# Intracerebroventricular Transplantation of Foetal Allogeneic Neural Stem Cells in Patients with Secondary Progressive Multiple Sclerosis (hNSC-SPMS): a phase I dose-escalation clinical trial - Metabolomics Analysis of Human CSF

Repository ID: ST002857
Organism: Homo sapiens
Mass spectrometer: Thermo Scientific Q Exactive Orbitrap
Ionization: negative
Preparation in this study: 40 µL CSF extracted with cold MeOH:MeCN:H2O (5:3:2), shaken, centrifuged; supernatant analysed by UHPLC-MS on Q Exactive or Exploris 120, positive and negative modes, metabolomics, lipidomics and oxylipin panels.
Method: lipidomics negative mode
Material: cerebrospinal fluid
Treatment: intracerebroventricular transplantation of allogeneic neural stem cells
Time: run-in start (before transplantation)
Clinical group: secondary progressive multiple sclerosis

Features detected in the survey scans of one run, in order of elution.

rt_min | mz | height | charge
3.49 | 167.834 | 1.0e4 | -
3.49 | 255.172 | 1.0e4 | -
3.49 | 159.102 | 9.2e3 | -
3.50 | 520.393 | 1.5e4 | -
3.50 | 192.856 | 1.3e4 | -
3.50 | 596.102 | 1.1e4 | -
3.50 | 205.997 | 1.1e4 | -
3.51 | 593.374 | 3.9e4 | -
3.51 | 208.950 | 3.0e4 | -
3.51 | 270.147 | 1.4e4 | -
3.51 | 139.050 | 9.9e3 | -
3.51 | 327.193 | 8.8e3 | -
3.51 | 132.056 | 8.0e3 | -
3.52 | 395.390 | 1.6e4 | -
3.52 | 655.553 | 1.5e4 | -
3.52 | 226.120 | 1.1e4 | -
3.52 | 144.865 | 9.5e3 | -
3.53 | 594.376 | 1.9e4 | -
3.53 | 184.134 | 1.0e4 | -
3.53 | 148.051 | 1.0e4 | -
3.53 | 177.981 | 9.3e3 | -
3.53 | 167.118 | 7.7e3 | -
3.54 | 156.102 | 1.5e4 | -
3.54 | 212.948 | 1.3e4 | -
3.54 | 279.040 | 1.1e4 | -
3.54 | 202.144 | 1.0e4 | -
3.54 | 281.151 | 9.3e3 | -
3.54 | 320.991 | 9.2e3 | -
3.54 | 205.109 | 8.9e3 | -
3.55 | 198.124 | 1.1e4 | -
3.55 | 169.086 | 9.5e3 | -
3.55 | 229.144 | 9.2e3 | -
3.55 | 220.014 | 9.1e3 | -
3.56 | 174.001 | 2.7e4 | -
3.56 | 302.148 | 9.7e3 | -
3.56 | 168.077 | 7.6e3 | -
3.56 | 198.077 | 1.4e4 | -
3.56 | 199.046 | 1.4e4 | -
3.56 | 126.055 | 1.2e4 | -
3.56 | 261.030 | 1.0e4 | -
3.56 | 408.268 | 9.9e3 | -
3.56 | 253.076 | 8.1e3 | -
3.57 | 223.375 | 2.5e4 | -
3.57 | 205.961 | 1.5e4 | -
3.58 | 222.680 | 1.5e4 | -
3.58 | 184.010 | 9.0e3 | -
3.58 | 548.425 | 1.3e4 | -
3.58 | 205.159 | 1.0e4 | -
3.61 | 185.030 | 1.0e4 | -
3.61 | 180.077 | 8.9e3 | -
3.61 | 215.129 | 8.3e3 | -
3.61 | 199.058 | 7.8e3 | -
3.61 | 779.518 | 1.1e4 | -
3.61 | 135.055 | 1.0e4 | -
3.61 | 240.161 | 9.7e3 | -
3.61 | 243.135 | 8.1e3 | -
3.62 | 224.032 | 6.9e4 | -
3.62 | 204.124 | 1.0e4 | -
3.62 | 200.173 | 8.1e3 | -
3.62 | 238.145 | 7.3e3 | -
3.62 | 674.568 | 7.2e3 | -
3.63 | 275.045 | 9.2e3 | -
3.63 | 139.050 | 8.7e3 | -
3.63 | 171.014 | 8.7e3 | -
3.63 | 225.186 | 8.3e3 | -
3.63 | 187.133 | 8.0e3 | -
3.63 | 454.173 | 7.5e3 | -
3.64 | 194.118 | 9.5e3 | -
3.64 | 455.166 | 9.3e3 | -
3.65 | 618.486 | 2.8e4 | -
3.65 | 605.447 | 1.7e4 | -
3.65 | 183.102 | 1.1e4 | -
3.65 | 175.087 | 9.6e3 | -
3.65 | 215.093 | 9.6e3 | -
3.65 | 311.100 | 8.9e3 | -
3.65 | 177.981 | 8.0e3 | -
3.65 | 128.034 | 7.4e3 | -
3.66 | 655.553 | 2.4e4 | -
3.66 | 534.355 | 1.2e4 | -
3.66 | 218.876 | 9.2e3 | -
3.67 | 195.077 | 9.5e3 | -
3.67 | 202.098 | 9.3e3 | -
3.67 | 196.109 | 9.0e3 | -
3.67 | 327.193 | 8.3e3 | -
3.68 | 223.376 | 1.6e4 | -
3.68 | 229.144 | 8.9e3 | -
3.69 | 617.483 | 5.4e4 | -
3.69 | 619.485 | 1.0e4 | -
3.69 | 783.549 | 9.1e3 | -
3.69 | 209.085 | 9.1e3 | -
3.69 | 391.316 | 7.9e3 | -
3.70 | 270.216 | 1.0e4 | -
3.70 | 192.077 | 8.3e3 | -
3.70 | 187.133 | 7.6e3 | -
3.70 | 203.059 | 7.3e3 | -
3.70 | 701.542 | 5.4e4 | -
3.70 | 173.081 | 1.0e4 | -
3.71 | 782.547 | 1.4e4 | -
3.71 | 703.543 | 1.3e4 | -
3.71 | 551.033 | 8.4e3 | -
3.72 | 265.156 | 8.5e3 | -
3.72 | 226.108 | 8.2e3 | -
3.73 | 167.019 | 8.4e3 | -
3.73 | 171.014 | 8.3e3 | -
3.73 | 683.584 | 2.0e4 | 1
3.73 | 755.528 | 1.4e4 | -
3.73 | 779.573 | 1.0e4 | -
3.73 | 239.159 | 8.5e3 | -
3.74 | 702.545 | 3.3e4 | -
3.74 | 680.551 | 2.6e4 | -
3.74 | 673.564 | 1.7e4 | -
3.74 | 723.565 | 1.1e4 | -
3.74 | 195.077 | 1.0e4 | -
3.74 | 275.046 | 8.4e3 | -
3.75 | 705.572 | 3.3e4 | 1
3.75 | 286.001 | 8.7e3 | -
3.75 | 502.209 | 8.1e3 | -
3.75 | 289.033 | 7.1e3 | -
3.76 | 687.580 | 6.5e4 | 1
3.76 | 195.969 | 9.1e3 | -
3.76 | 762.564 | 4.8e4 | -
3.76 | 241.120 | 1.1e4 | -
3.76 | 233.155 | 8.5e3 | -
3.76 | 339.327 | 8.3e3 | -
3.77 | 704.569 | 6.1e4 | -
3.77 | 674.569 | 1.1e4 | -
3.77 | 285.271 | 1.0e4 | -
3.77 | 330.292 | 9.0e3 | -
3.77 | 414.159 | 8.8e3 | -
3.77 | 199.097 | 7.1e3 | -
3.77 | 279.164 | 7.0e3 | -
3.78 | 716.614 | 5.9e4 | -
3.78 | 704.599 | 2.7e4 | -
3.78 | 365.219 | 9.3e3 | -
3.78 | 194.118 | 8.9e3 | -
3.78 | 142.086 | 8.5e3 | -
3.78 | 204.124 | 7.5e3 | -
3.78 | 197.930 | 7.2e3 | -
3.79 | 747.546 | 1.0e4 | -
3.79 | 681.551 | 7.4e3 | -
3.79 | 761.562 | 7.3e4 | -
3.79 | 763.564 | 1.7e4 | -
3.79 | 567.007 | 9.1e3 | -
3.79 | 182.093 | 9.0e3 | -
3.79 | 906.662 | 8.5e3 | -
3.79 | 194.093 | 7.7e3 | -
3.80 | 234.125 | 9.2e3 | -
3.80 | 221.049 | 8.8e3 | -
3.80 | 448.065 | 8.1e3 | -
3.81 | 846.640 | 9.3e3 | -
3.81 | 729.627 | 8.3e3 | -
3.81 | 223.376 | 1.7e4 | -
3.82 | 715.611 | 1.0e5 | -
3.82 | 905.659 | 1.3e4 | -
3.82 | 271.228 | 1.1e4 | -
3.82 | 262.156 | 9.1e3 | -
3.82 | 189.113 | 7.8e3 | -
3.83 | 845.638 | 1.7e4 | -
3.83 | 292.062 | 1.4e4 | -
3.83 | 737.517 | 1.2e4 | -
3.83 | 179.056 | 9.8e3 | -
3.83 | 391.192 | 9.3e3 | -
3.84 | 717.615 | 2.1e4 | -
3.84 | 774.638 | 1.4e4 | -
3.84 | 306.201 | 1.0e4 | -
3.84 | 140.082 | 8.3e3 | -
3.84 | 143.082 | 8.4e3 | -
3.85 | 226.108 | 8.6e3 | -
3.85 | 302.198 | 8.1e3 | -
3.85 | 201.124 | 6.8e3 | -
3.86 | 167.019 | 9.7e3 | -
3.86 | 199.046 | 8.6e3 | -
3.87 | 848.668 | 1.6e4 | -
3.87 | 691.566 | 1.1e4 | -
3.87 | 242.140 | 8.0e3 | -
3.87 | 618.486 | 7.9e3 | -
3.87 | 220.109 | 7.1e3 | -
3.87 | 860.711 | 1.4e4 | -
3.87 | 285.271 | 9.8e3 | -
3.87 | 478.217 | 9.3e3 | -
3.87 | 190.986 | 9.2e3 | -
3.87 | 605.447 | 7.4e3 | -
3.88 | 821.648 | 2.0e4 | 1
3.88 | 454.173 | 8.8e3 | -
3.88 | 503.203 | 8.5e3 | -
3.88 | 596.103 | 7.9e3 | -
3.88 | 235.145 | 7.5e3 | -
3.88 | 160.061 | 7.2e3 | -
3.88 | 282.252 | 7.0e3 | -
3.88 | 156.980 | 6.2e3 | -
3.89 | 849.670 | 1.1e4 | -
3.89 | 673.099 | 1.0e4 | -
3.89 | 245.151 | 7.4e3 | -
3.89 | 473.219 | 7.3e3 | -
3.89 | 148.051 | 6.8e3 | -
3.90 | 195.969 | 8.4e3 | -
3.90 | 215.093 | 8.3e3 | -
3.90 | 773.635 | 2.5e4 | -
3.90 | 229.144 | 9.7e3 | -
3.90 | 205.098 | 8.2e3 | -
